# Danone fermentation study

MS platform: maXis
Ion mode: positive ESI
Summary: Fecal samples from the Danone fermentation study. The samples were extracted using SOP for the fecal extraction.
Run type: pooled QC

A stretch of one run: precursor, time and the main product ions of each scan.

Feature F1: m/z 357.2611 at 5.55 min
mz,intensity
357.261,100
90.974,15
355.280,13
320.985,10
99.078,9
166.041,9
98.983,8
183.083,8
316.916,8
163.079,8
334.021,8
314.940,8
136.007,8
346.827,8
149.058,6
212.163,6
85.095,6
293.140,6

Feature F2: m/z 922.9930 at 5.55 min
mz,intensity
789.989,100
677.976,67
247.934,34
565.966,32
321.930,25
453.949,23
678.973,23
431.953,17
250.913,17
319.927,14
657.968,13
339.936,12
566.941,12
790.984,9
543.968,9
245.944,9
563.980,8
227.918,8

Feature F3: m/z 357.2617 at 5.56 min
mz,intensity
357.262,100
163.073,19
355.281,11
105.036,7
187.079,6
275.202,5
147.047,5
326.874,4
292.925,4
322.025,4
95.047,4
308.993,4
320.995,4
334.031,4
235.210,4
257.048,4
355.693,4
313.170,3

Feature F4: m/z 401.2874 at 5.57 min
mz,intensity
401.292,100
399.306,14
399.253,8
247.099,7
212.984,6
326.886,6
353.012,6
394.144,6
157.008,5
213.159,5
243.919,5
153.026,5
339.339,5
348.994,4
115.965,4
374.805,4
399.069,4
398.433,4

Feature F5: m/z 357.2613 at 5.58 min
mz,intensity
357.262,100
355.282,15
274.933,7
99.067,6
136.041,6
106.037,6
327.899,6
258.887,6
285.064,6
337.222,6
163.076,6
295.227,5
76.985,5
163.052,4
192.955,4
316.933,4
328.884,4
117.069,4

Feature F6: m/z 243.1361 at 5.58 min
mz,intensity
243.137,100
85.099,18
183.997,9
218.943,8
178.077,7
100.115,6
123.115,6
241.158,5
240.971,4

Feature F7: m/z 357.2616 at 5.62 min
mz,intensity
357.258,100
163.076,35
355.244,14
105.034,10
186.076,9
220.950,7
217.042,7
257.958,7
98.987,6
335.010,6
337.868,6
329.164,6
227.122,5
228.869,5
336.904,5
309.836,5
339.187,5
355.202,5

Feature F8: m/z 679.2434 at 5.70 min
mz,intensity
365.135,100
337.107,58
366.143,19
338.110,13
204.082,6
247.138,6
659.962,6
394.859,6
536.787,6
252.991,6
151.017,5
352.034,5
111.118,5
659.790,5
676.870,5
355.228,4
637.040,4
243.100,4

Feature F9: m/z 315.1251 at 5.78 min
mz,intensity
149.060,100
105.034,17
150.063,11
313.234,3
266.961,3
106.036,3
270.941,2

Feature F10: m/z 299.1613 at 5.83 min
mz,intensity
299.163,100
282.283,17
243.068,12
275.285,11
286.981,10
247.242,9
251.776,9
277.250,9
149.135,9
258.919,8
242.028,8
270.931,8
239.233,7
125.057,7
95.051,6
164.822,6
274.912,6
279.232,5

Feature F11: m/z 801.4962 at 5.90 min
mz,intensity
801.500,100
797.540,11
451.044,10
648.840,10
337.104,10
344.173,10
302.788,9
630.938,9
581.771,9
463.228,8
448.789,7
545.237,7
780.493,7
395.189,7
384.834,6
696.779,6
164.933,6
182.108,6

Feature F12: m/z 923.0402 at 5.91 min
mz,intensity
789.991,100
677.979,93
565.964,46
321.930,36
247.934,25
245.936,18
319.936,17
545.956,17
791.006,14
453.950,13
433.940,12
340.932,12
317.933,11
657.979,10
175.992,9
337.944,9
216.959,9
259.931,9

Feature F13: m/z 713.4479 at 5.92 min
mz,intensity
713.447,100
229.112,9
147.007,8
292.916,8
333.038,7
456.923,7
365.137,6
654.180,6
227.129,5
278.004,5
659.213,5
142.948,5
184.115,5
301.027,5
273.129,4
347.176,4
709.497,4
140.908,4

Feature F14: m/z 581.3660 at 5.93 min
mz,intensity
581.367,100
242.283,18
337.103,6
544.724,5
199.099,4
510.275,4
540.995,4
275.192,3
507.181,3
343.046,3
380.854,3
480.084,3
576.410,3
211.011,3
331.172,3
363.148,3
373.072,3
539.958,3

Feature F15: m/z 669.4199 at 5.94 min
mz,intensity
669.413,100
337.107,22
136.931,10
134.993,8
651.174,8
581.239,8
230.112,7
326.089,7
637.973,7
338.110,6
171.064,6
340.411,6
467.116,6
214.937,6
527.307,6
270.015,5
455.766,5
568.242,5

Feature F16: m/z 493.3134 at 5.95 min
mz,intensity
493.313,100
251.138,10
191.148,9
369.973,9
265.130,8
157.128,7
469.484,7
105.033,7
136.933,7
345.025,7
326.846,7
428.185,6
84.094,6
490.416,6
294.833,5
356.228,5
451.050,5
465.058,5

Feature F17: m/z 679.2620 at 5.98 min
mz,intensity
365.137,100
337.105,39
366.137,23
338.109,11
365.088,7
296.892,5
367.148,5
641.049,5
439.024,5
452.818,5
592.449,4
342.933,4
520.691,4
118.919,4
242.290,4
426.943,3
334.889,3
365.869,3

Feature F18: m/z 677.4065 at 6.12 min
mz,intensity
365.135,100
337.106,54
677.413,48
366.131,25
305.024,13
675.534,9
346.871,7
638.147,7
88.047,7
338.058,7
355.279,7
339.232,6
488.951,6
589.362,6
259.089,6
507.062,6
578.716,6
243.098,5

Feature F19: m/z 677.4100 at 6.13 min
mz,intensity
365.134,100
337.106,48
366.140,30
338.115,15
631.404,9
632.400,7
479.063,7
596.002,6
365.093,6
371.929,6
586.768,5
344.132,4
244.898,4
538.178,4
241.106,4
415.226,4
577.009,4
408.793,4

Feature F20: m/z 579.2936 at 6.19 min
mz,intensity
301.141,100
451.043,14
337.109,12
302.145,10
244.892,9
577.398,9
222.062,9
430.700,9
180.991,9
414.831,9
523.407,8
273.168,8
308.874,7
299.149,7
525.286,7
479.042,6
552.877,6
193.071,6

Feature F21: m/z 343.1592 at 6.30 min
mz,intensity
163.074,100
105.032,22
164.078,13
341.146,7
145.994,7
113.035,7
327.257,5
219.144,5
182.072,5
192.113,5
341.241,5
239.123,5
281.911,4

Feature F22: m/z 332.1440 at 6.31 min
mz,intensity
149.060,100
150.061,8
240.271,7
307.212,6
151.068,5
279.237,5
77.038,4
125.991,4
269.902,4
238.916,4
105.015,4
206.935,3
105.031,3
275.887,3
272.945,3
118.922,3
179.072,3
250.873,3

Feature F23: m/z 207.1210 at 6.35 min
mz,intensity
207.124,100
165.118,56
148.087,41
166.102,18
166.119,16
150.070,11
167.079,5

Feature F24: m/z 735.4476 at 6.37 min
mz,intensity
735.457,100
732.551,21
87.038,11
142.958,10
446.798,10
692.507,10
338.871,8
732.920,8
462.799,8
580.941,7
674.813,7
605.777,7
732.510,7
408.058,7
266.890,6
672.906,6
733.943,6
260.993,6

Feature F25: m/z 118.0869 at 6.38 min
mz,intensity
118.087,100
94.943,13

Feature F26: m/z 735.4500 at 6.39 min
mz,intensity
735.448,100
690.452,20
689.448,16
681.008,9
446.781,8
277.081,8
587.408,7
308.902,7
184.069,7
660.003,7
260.859,6
354.869,6
640.018,6
732.310,6
287.221,6
575.374,6
203.128,6
532.962,6

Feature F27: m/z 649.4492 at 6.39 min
mz,intensity
337.106,100
649.449,29
338.108,14
337.070,9
451.051,8
339.124,4
646.499,3
549.017,3
210.123,3
302.881,3
242.987,2
330.877,2
179.068,2
306.885,2
331.233,2
244.884,2
357.173,2
452.072,2

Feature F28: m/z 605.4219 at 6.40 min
mz,intensity
605.425,100
186.895,8
412.136,8
602.489,8
429.122,8
282.274,8
539.220,8
113.133,7
252.885,7
438.804,7
551.515,7
366.136,5
603.195,5
260.884,5
273.859,5
401.225,5
404.785,5
522.122,5

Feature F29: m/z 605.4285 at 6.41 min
mz,intensity
605.422,100
164.926,11
365.129,11
416.274,9
232.915,9
165.095,8
234.063,8
333.198,7
405.837,7
420.861,7
590.964,7
302.924,6
399.800,6
542.901,6
409.490,6
413.992,6
480.120,6
556.991,6

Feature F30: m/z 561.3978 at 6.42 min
mz,intensity
561.397,100
467.034,10
358.179,8
323.186,7
398.903,6
510.019,6
515.317,6
343.021,5
460.831,5
558.367,5
201.108,5
288.040,5
310.305,5
365.065,5
372.224,5
463.975,5
535.801,5
262.906,5

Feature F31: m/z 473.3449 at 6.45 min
mz,intensity
473.338,100
452.859,10
244.891,9
239.125,8
329.272,7
135.116,7
284.176,7
317.031,6
373.221,6
262.911,6
355.251,6
454.911,6
354.792,5
407.174,5

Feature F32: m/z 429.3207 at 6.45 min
mz,intensity
429.321,100
324.327,12
311.305,11
111.023,10
243.925,8
258.013,8
222.982,7
268.893,7
404.815,7
393.255,6
136.933,6
189.115,6
270.925,6
353.692,6
365.123,6
427.103,6
111.113,6
306.864,6

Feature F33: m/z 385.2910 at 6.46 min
mz,intensity
385.291,100
284.906,11
243.084,9
299.013,8
326.352,8
324.868,7
383.322,7
150.910,6
252.960,6
284.872,6
368.330,6

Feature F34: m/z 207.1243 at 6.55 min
mz,intensity
207.125,100
165.112,48
148.085,29
124.088,17
125.986,9
166.092,7
183.923,7
83.057,7
143.997,6
190.960,5
182.120,5
107.083,5
192.042,4
136.928,4

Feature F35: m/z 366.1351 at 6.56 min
mz,intensity
366.138,100
217.006,8
347.174,7
231.058,5
285.011,5
313.035,5
345.955,5
267.080,5
307.088,5
314.896,5
359.247,5
337.155,5
163.071,4
243.267,4

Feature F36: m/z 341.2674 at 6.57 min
mz,intensity
163.076,100
341.268,66
105.032,52
339.117,25
145.063,10
196.835,10
133.087,9
242.839,9
246.891,9
299.046,9
272.878,8
261.898,8
310.307,7
316.882,6
164.079,5

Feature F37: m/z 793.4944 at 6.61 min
mz,intensity
793.492,100
382.863,14
790.543,10
748.485,9
739.598,7
759.117,7
689.460,6
366.805,6
560.250,6
670.725,6
779.943,6
211.102,6
637.087,6
164.932,5
565.788,5
460.292,5
582.766,5
789.529,5

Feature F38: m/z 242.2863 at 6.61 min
mz,intensity
242.286,100
142.950,8
86.107,5
184.996,5
197.133,4
88.076,4
85.100,4
172.168,4
154.939,3
130.121,3
185.032,3
225.152,3
99.115,2
141.021,2

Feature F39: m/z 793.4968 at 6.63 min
mz,intensity
793.497,100
747.500,13
790.537,11
337.107,9
225.053,7
451.056,7
643.455,7
690.415,7
382.863,7
747.439,7
365.133,6
502.796,6
556.066,5
690.485,5
305.915,5
586.078,5
592.999,5
276.906,4

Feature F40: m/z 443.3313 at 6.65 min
mz,intensity
443.332,100
101.070,12
163.084,10
103.043,10
207.027,9
344.161,9
381.002,7
337.107,7
144.952,6
363.052,6
422.821,6
164.075,6
163.059,6
297.003,6
412.853,5
260.851,5
385.269,5
164.930,5

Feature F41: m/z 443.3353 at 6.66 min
mz,intensity
443.337,100
115.076,5
105.036,5
375.825,5
99.988,4
163.074,4
440.683,4
209.030,4
414.843,4
347.021,4
404.844,4
257.132,3
361.068,3
402.863,3
142.950,3

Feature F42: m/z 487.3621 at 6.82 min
mz,intensity
487.358,100
365.138,12
391.324,9
196.977,8
464.940,6
311.293,5
337.105,5
463.945,5
300.880,5
402.978,4
426.797,4

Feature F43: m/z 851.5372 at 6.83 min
mz,intensity
851.544,100
808.012,36
850.027,16
806.527,11
675.970,10
807.968,10
304.863,9
329.284,8
806.479,8
225.244,8
380.345,8
390.809,7
670.659,7
848.533,7
284.890,7
396.827,7
758.629,7
145.085,6

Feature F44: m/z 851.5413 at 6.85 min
mz,intensity
851.533,100
805.523,19
87.045,17
806.539,13
808.007,10
139.068,9
88.047,9
286.867,9
806.463,8
587.548,7
543.756,7
342.018,7
405.134,6
689.469,6
357.196,6
466.794,6
759.501,6
142.943,6

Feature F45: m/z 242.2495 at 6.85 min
mz,intensity
242.252,100
231.998,14
142.949,13
201.195,13
98.990,9
85.100,9
147.110,8
153.047,8
217.914,7
178.846,5

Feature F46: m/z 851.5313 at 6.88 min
mz,intensity
851.533,100
808.009,15
87.045,12
848.586,9
262.907,7
381.834,7
610.104,7
847.579,6
806.521,6
809.024,6
755.987,5
258.930,5
346.857,5
849.564,5
221.011,5
324.867,5
437.192,5
506.815,5

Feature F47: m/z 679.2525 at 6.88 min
mz,intensity
365.137,100
337.103,42
338.113,13
366.135,12
142.952,8
159.086,4
339.110,4
368.113,3
382.866,3
510.712,3
129.094,3
367.105,3
676.125,3
188.939,3
238.884,3
163.076,3
243.105,3
677.425,3

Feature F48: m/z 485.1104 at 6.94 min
mz,intensity
485.116,100
320.975,14
133.090,13
365.139,13
469.029,10
117.088,9
269.132,9
303.060,9
225.067,8
173.083,8
442.993,7
444.790,7
89.061,7
300.056,7
315.295,7
164.082,7
367.138,7
483.071,7

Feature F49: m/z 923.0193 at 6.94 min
mz,intensity
923.012,100
789.988,66
677.972,28
247.931,21
565.959,15
245.940,13
321.933,12
341.942,10
453.956,10
433.946,9
236.972,8
657.977,8
248.916,6
319.936,6
678.979,6
791.000,6
212.915,6
675.980,6

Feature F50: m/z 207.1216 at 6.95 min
mz,intensity
207.124,100
165.113,43
148.087,28
124.086,13
83.059,10
166.124,8
166.105,8
149.013,7
150.048,6
205.002,6
84.042,6
182.939,6
150.090,5
189.121,5

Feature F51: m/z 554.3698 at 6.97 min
mz,intensity
554.370,100
337.103,35
157.104,26
164.933,16
186.132,15
197.114,10
81.032,10
257.181,9
410.827,9
429.275,9
142.023,8
324.195,8
361.124,8
506.751,8
148.960,7
552.634,7
337.946,7
357.034,7

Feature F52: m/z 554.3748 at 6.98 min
mz,intensity
554.378,100
337.102,32
142.948,28
244.187,15
262.890,11
517.322,10
534.711,10
118.094,10
286.283,9
187.132,8
177.185,8
187.022,7
437.052,7
473.045,7
551.336,7
285.233,6
305.248,6
551.268,6

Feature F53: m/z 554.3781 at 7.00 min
mz,intensity
554.370,100
337.102,25
371.234,13
551.630,12
175.132,11
117.085,11
142.948,10
446.313,9
530.365,9
262.903,9
498.942,8
88.046,7
301.214,7
407.747,7
119.095,7
166.939,7
288.860,7
543.394,6

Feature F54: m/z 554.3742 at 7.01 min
mz,intensity
554.374,100
337.103,55
186.124,12
262.897,10
199.128,10
302.216,10
551.635,9
552.645,9
215.145,9
115.963,8
164.929,8
282.267,8
536.526,8
117.062,8
299.251,8
377.296,7
258.998,7
377.030,7

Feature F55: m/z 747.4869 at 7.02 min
mz,intensity
747.485,100
83.055,15
631.109,13
679.184,12
741.736,11
337.105,10
314.775,9
162.143,8
451.010,8
81.068,8
702.485,8
745.120,8
555.039,7
745.314,7
420.137,7
702.420,7
153.982,7
622.443,7

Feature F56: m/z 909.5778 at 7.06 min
mz,intensity
909.577,100
905.618,13
87.046,8
863.575,8
906.616,7
151.116,5
89.049,4
469.999,4
512.925,4
581.685,4
222.887,4
382.809,4
520.259,4
573.010,4
864.594,4
296.879,4
633.396,3
809.007,3

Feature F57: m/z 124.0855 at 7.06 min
mz,intensity
124.086,100
84.048,6

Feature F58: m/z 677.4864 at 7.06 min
mz,intensity
365.136,100
337.107,37
677.480,37
366.144,20
262.906,9
338.110,8
337.062,7
656.495,6
360.234,6
135.094,6
131.041,5
491.153,5
164.908,5
366.432,5
435.804,5
675.498,4
333.179,4
365.066,4

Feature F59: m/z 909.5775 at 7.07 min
mz,intensity
909.574,100
905.623,8
906.665,8
863.580,6
864.579,4
904.658,4
87.043,4
198.084,4
780.571,3
145.062,3
366.142,3
140.070,3
142.948,3
87.030,3
315.233,3
399.230,3
865.574,3
906.613,3

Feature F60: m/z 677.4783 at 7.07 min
mz,intensity
365.135,100
337.104,60
366.135,16
164.931,12
338.110,8
163.076,6
367.142,6
266.880,6
276.691,5
290.893,5
197.136,4
581.885,4
390.801,4
304.830,4
186.918,3
363.356,3
337.911,3
340.170,3

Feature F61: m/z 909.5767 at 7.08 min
mz,intensity
909.575,100
863.575,8
805.537,7
906.612,7
907.648,6
87.043,6
437.340,5
266.877,5
385.032,4
860.947,4
865.587,4
560.972,4
905.616,4
634.767,4
443.332,4
487.309,4
659.413,4
457.062,4

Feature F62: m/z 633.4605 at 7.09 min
mz,intensity
633.457,100
266.875,9
275.918,7
631.411,7
438.247,7
534.375,6
286.835,6
474.745,6
337.108,6
453.112,5
534.758,5
320.858,5
366.134,5
283.266,5
533.159,5
324.336,4
261.996,4
417.215,4

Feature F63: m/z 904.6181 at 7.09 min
mz,intensity
904.617,100
87.046,32
863.556,30
805.522,20
267.055,20
864.090,19
864.560,19
164.914,18
142.946,18
890.395,17
647.410,16
763.480,16
860.984,16
90.063,15
607.142,14
817.540,14
351.076,13
368.824,13

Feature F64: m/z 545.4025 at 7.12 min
mz,intensity
545.406,100
337.099,14
171.141,5
224.985,5
163.153,5
534.871,5
543.082,4
103.105,4
133.083,4
399.314,4
525.778,4
306.075,3
317.136,3
394.848,3
539.409,3
289.133,3
313.199,3
382.870,3

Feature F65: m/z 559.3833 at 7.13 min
mz,intensity
559.382,100
164.927,11
321.902,8
214.136,8
242.282,7
551.050,6
194.948,6
381.111,6
557.393,6
360.908,5
292.917,5
428.838,5
288.866,4
404.130,4
447.717,4
531.375,4
484.708,4
557.529,4

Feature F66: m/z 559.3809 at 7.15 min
mz,intensity
559.378,100
242.289,9
519.254,8
515.316,8
517.146,8
186.114,7
237.948,6
367.022,5
164.934,5
101.074,5
101.095,5
527.325,5
556.161,4
99.079,4
353.849,4
476.120,4
312.297,4
431.093,4

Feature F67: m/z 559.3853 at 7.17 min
mz,intensity
559.384,100
164.932,42
117.091,39
467.249,11
557.537,10
165.107,10
204.159,9
233.185,9
378.744,7
556.525,7
185.010,7
180.909,6
318.277,6
556.368,6
266.875,6
501.034,6
513.196,6

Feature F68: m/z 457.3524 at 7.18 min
mz,intensity
457.349,100
142.950,17
337.102,16
262.904,15
330.013,10
164.932,9
133.967,8
418.786,8
149.059,7
177.084,6
196.138,6
331.939,6
414.817,6
338.104,6
419.089,6
244.895,5
335.217,5
432.783,5

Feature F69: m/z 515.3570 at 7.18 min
mz,intensity
515.354,100
458.995,11
337.107,11
512.511,11
380.849,8
313.179,7
513.256,7
503.234,6
429.861,6

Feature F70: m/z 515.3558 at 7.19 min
mz,intensity
515.358,100
337.105,15
419.232,8
142.035,7
469.341,7
101.063,6
475.306,6
217.061,6
512.286,5
315.232,5
159.975,5
259.204,5
245.168,5
338.109,5
372.314,4
512.679,4
142.947,4
363.171,4

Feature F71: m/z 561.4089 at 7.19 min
mz,intensity
559.379,100
194.918,10
368.900,10
117.088,9
407.301,9
118.095,8
468.451,8
233.174,8
175.132,8
313.240,7
337.165,7
359.073,7
164.934,6
204.155,6
290.909,6
251.152,5
536.855,5
480.819,5

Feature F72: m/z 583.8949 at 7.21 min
mz,intensity
583.900,100
365.141,25
117.094,23
244.168,23
187.142,22
519.259,20
332.886,18
215.150,18
158.924,16
224.865,16
572.827,16
186.053,16
367.153,16
397.046,15
323.915,15
186.127,14
582.232,14
164.931,12

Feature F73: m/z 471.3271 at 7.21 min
mz,intensity
471.328,100
468.541,12
250.010,11
363.171,11
282.763,10
177.114,10
419.244,8
256.911,8
425.317,8
185.013,7
327.310,7
251.049,6
312.831,6
312.865,6
347.934,6
406.860,6
467.238,6
180.907,5

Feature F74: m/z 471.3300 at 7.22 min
mz,intensity
471.335,100
251.032,11
190.974,8
392.855,8
292.896,8
419.227,7
336.953,7
469.021,6
142.954,6
340.968,5
394.938,5
424.349,5
250.938,5
195.122,5
214.174,5
164.927,4
363.167,4
425.323,4
